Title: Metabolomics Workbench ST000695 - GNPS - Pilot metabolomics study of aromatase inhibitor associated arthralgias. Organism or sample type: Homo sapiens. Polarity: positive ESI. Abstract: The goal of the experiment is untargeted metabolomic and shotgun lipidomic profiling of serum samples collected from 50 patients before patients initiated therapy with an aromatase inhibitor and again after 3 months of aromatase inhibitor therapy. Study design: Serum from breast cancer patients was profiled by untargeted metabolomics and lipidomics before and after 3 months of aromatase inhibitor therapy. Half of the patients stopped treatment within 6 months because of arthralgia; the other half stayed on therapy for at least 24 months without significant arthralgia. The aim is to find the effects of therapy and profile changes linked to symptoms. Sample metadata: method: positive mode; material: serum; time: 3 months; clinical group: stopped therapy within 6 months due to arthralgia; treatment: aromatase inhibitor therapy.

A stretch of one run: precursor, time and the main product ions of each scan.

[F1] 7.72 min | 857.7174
116.967,0.022 / 184.073,0.137 / 195.036,0.373
798.631,0.020 / 799.660,1.000

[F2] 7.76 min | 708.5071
439.198,0.032 / 439.219,0.014 / 495.272,0.160
551.326,0.198 / 607.389,0.271 / 663.451,0.583
667.237,0.163 / 708.508,1.000

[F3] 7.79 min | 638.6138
283.263,0.028 / 311.293,0.047 / 337.276,0.052
338.277,0.115 / 339.285,0.112 / 340.294,0.116
341.295,0.080 / 601.520,0.030 / 602.520,0.046
603.524,1.000 / 621.312,0.042 / 621.531,0.138

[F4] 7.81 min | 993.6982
184.075,0.118 / 799.665,1.000 / 993.694,0.216

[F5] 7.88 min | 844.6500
184.073,0.112 / 786.598,1.000 / 844.644,0.249

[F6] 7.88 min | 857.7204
184.074,0.150 / 799.664,1.000 / 857.708,0.204

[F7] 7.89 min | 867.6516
86.096,0.011 / 184.074,0.126 / 185.079,0.019
189.843,0.006 / 262.054,0.009 / 264.051,0.029
605.350,0.008 / 786.329,0.009 / 790.122,0.012
807.626,0.006 / 808.554,0.015 / 808.585,0.028
809.585,0.234 / 809.627,0.057 / 809.654,0.022
809.690,0.016 / 819.646,0.034 / 821.662,0.016
836.645,0.009 / 837.629,0.016 / 847.635,0.013
867.663,1.000

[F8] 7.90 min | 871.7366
184.074,0.146 / 813.683,1.000 / 871.735,0.137

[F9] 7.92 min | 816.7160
184.073,1.000 / 185.077,0.316 / 186.079,0.187
654.624,0.040 / 758.567,0.979 / 798.684,0.044
814.069,0.036

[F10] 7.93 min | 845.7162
184.073,0.169 / 787.591,0.028 / 787.665,1.000
845.714,0.152

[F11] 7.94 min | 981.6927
184.073,0.123 / 787.666,1.000 / 981.692,0.232

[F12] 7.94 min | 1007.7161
184.074,0.111 / 813.682,1.000 / 1007.707,0.212

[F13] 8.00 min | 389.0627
116.968,0.243 / 134.979,0.031 / 152.991,0.023
195.037,1.000 / 371.056,0.196 / 389.067,0.058

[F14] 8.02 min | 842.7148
184.074,0.196 / 185.074,0.033 / 783.555,0.045
784.582,1.000 / 784.659,0.022 / 824.694,0.036
835.654,0.064 / 842.706,0.510

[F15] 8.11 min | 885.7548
184.073,0.128 / 652.590,0.041 / 652.615,0.021
776.583,0.045 / 786.597,0.034 / 825.670,0.026
826.655,0.029 / 827.692,1.000 / 885.744,0.159

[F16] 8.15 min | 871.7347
184.073,0.142 / 813.682,1.000 / 871.734,0.135

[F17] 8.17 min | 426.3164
59.050,0.009 / 93.074,0.016 / 101.060,0.090
162.946,0.133 / 175.132,0.023 / 180.956,0.015
195.032,0.079 / 262.260,0.064 / 288.928,0.029
354.877,0.089 / 409.270,0.058 / 409.287,0.159
409.308,0.023 / 409.391,0.023 / 417.312,0.101
426.319,1.000

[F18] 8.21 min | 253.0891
59.063,0.420 / 88.938,0.025 / 116.968,0.583
134.979,0.056 / 152.987,0.032 / 195.036,1.000
253.090,0.131

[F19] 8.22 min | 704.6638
59.063,0.109 / 184.071,0.097 / 264.275,0.019
628.600,0.007 / 628.622,0.030 / 704.660,1.000

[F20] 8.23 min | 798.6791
184.074,0.076 / 250.251,0.035 / 264.269,0.151
600.603,0.060 / 618.616,0.345 / 636.631,0.054
780.666,1.000

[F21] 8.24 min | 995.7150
184.073,0.115 / 801.682,1.000 / 995.709,0.207

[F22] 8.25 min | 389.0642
116.968,0.244 / 134.979,0.032 / 195.036,1.000
371.055,0.186 / 389.064,0.069

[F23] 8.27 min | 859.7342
184.073,0.139 / 801.679,1.000 / 859.731,0.145

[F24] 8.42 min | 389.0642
116.968,0.248 / 134.978,0.039 / 195.036,1.000
371.055,0.217 / 389.064,0.068

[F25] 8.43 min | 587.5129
59.062,0.393 / 59.086,0.017 / 195.040,0.045
196.047,0.030 / 527.312,0.050 / 552.499,0.305
587.521,1.000

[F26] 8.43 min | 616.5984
248.236,0.008 / 250.257,0.047 / 262.254,0.330
264.268,0.008 / 280.263,0.078 / 311.296,0.021
313.271,0.009 / 313.279,0.015 / 314.274,0.020
315.275,0.024 / 328.298,0.022 / 341.309,0.019
341.334,0.013 / 342.310,0.049 / 343.305,0.022
556.326,0.012 / 581.539,0.216 / 586.594,0.008
598.587,0.101 / 598.631,0.008 / 599.435,0.014
616.598,1.000

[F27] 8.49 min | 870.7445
59.062,0.016 / 184.074,0.113 / 264.270,0.013
632.627,0.045 / 794.678,0.052 / 794.706,0.031
810.649,0.015 / 811.591,0.022 / 811.614,0.015
812.615,0.527 / 812.671,0.065 / 838.668,0.027
867.847,0.015 / 870.745,1.000

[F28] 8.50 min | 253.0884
59.063,0.381 / 114.954,0.020 / 116.969,0.547
134.979,0.060 / 195.037,1.000 / 253.092,0.114

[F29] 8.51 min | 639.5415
59.065,0.274 / 59.088,0.127 / 195.038,0.087
223.053,0.093 / 264.271,1.000 / 282.284,0.261
340.287,0.057 / 501.377,0.232 / 510.190,0.257
566.239,0.475 / 604.536,0.204

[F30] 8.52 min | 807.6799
59.063,0.037 / 184.075,0.060 / 385.273,0.008
624.512,0.010 / 624.562,0.010 / 644.602,0.010
747.478,0.016 / 747.575,0.021 / 747.603,0.016
748.501,0.033 / 748.559,0.047 / 807.677,1.000
